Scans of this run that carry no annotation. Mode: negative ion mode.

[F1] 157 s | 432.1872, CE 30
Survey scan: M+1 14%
(61.987,100)

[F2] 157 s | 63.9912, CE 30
(63.991,100)

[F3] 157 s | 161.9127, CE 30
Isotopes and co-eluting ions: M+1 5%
(61.987,13)
(115.920,100)
(161.913,27)

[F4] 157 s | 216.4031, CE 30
(66.205,25)
(73.246,24)
(79.612,22)
(93.835,24)
(124.890,92)
(137.024,90)
(138.494,26)
(147.347,25)
(178.709,23)
(188.894,100)

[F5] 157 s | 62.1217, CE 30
(61.987,100)

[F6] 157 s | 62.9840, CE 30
(62.984,100)
(62.991,30)

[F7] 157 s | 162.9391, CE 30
(61.987,100)
(116.920,14)

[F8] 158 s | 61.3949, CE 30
(61.396,100)
(61.855,61)

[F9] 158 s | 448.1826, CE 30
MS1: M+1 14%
(61.987,100)

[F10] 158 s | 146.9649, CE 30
(61.987,100)

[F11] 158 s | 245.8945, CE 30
(61.987,100)
(63.991,2)
(153.908,2)
(199.901,39)
(245.895,43)

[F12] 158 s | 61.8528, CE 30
(61.987,100)

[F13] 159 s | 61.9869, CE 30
(61.987,100)

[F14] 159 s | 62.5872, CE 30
(61.987,100)
(62.984,2)
(62.991,1)

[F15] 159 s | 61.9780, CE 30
(61.987,100)

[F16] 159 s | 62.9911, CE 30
(62.984,100)
(62.991,30)

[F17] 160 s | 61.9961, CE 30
(61.987,100)

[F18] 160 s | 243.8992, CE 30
(61.987,100)
(72.992,2)
(103.919,1)
(151.913,2)
(197.906,44)
(215.920,2)
(243.899,44)

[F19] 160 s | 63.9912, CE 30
(63.991,100)

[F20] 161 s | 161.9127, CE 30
(61.987,11)
(115.920,100)
(161.913,29)

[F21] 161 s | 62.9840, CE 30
(62.984,100)
(62.991,30)

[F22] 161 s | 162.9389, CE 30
(61.987,100)
(116.920,13)

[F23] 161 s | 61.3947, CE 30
(61.395,67)
(61.578,17)
(61.853,100)

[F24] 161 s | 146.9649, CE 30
(61.987,100)

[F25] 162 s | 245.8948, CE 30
(61.987,100)
(63.991,2)
(153.908,2)
(199.901,41)
(245.895,41)

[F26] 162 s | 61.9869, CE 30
(61.987,100)

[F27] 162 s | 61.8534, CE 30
(61.987,100)

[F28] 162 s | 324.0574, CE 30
(61.987,100)
(175.024,7)
(213.357,1)
(213.382,2)

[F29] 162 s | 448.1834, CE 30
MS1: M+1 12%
(61.987,100)

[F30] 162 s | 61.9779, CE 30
(61.987,100)

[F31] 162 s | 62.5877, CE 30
(61.987,100)
(62.984,3)
(62.991,1)

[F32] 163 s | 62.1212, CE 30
(61.987,100)

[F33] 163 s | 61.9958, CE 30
(61.987,100)

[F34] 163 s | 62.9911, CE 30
(62.984,100)
(62.991,30)

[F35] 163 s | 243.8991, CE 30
(61.987,100)
(72.992,2)
(103.919,2)
(151.913,2)
(197.906,42)
(215.919,2)
(243.899,41)

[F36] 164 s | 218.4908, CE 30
(63.911,100)
(70.908,84)
(72.973,76)
(87.637,83)

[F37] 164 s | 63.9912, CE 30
(63.991,100)

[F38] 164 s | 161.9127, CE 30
(61.987,8)
(115.920,100)
(161.913,29)

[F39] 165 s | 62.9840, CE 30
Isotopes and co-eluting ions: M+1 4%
(62.984,100)
(62.991,30)

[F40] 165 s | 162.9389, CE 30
(61.987,100)
(116.920,12)

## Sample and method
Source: Arabidopsis thaliana
Mass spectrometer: Thermo Q Exactive HF hybrid Orbitrap
Preparation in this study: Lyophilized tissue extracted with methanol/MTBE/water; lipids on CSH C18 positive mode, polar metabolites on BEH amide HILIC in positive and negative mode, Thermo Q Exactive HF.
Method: HILIC amide, negative mode
Material: plant tissue
Project: Arabidopsis Nit1 knockout metabolomics
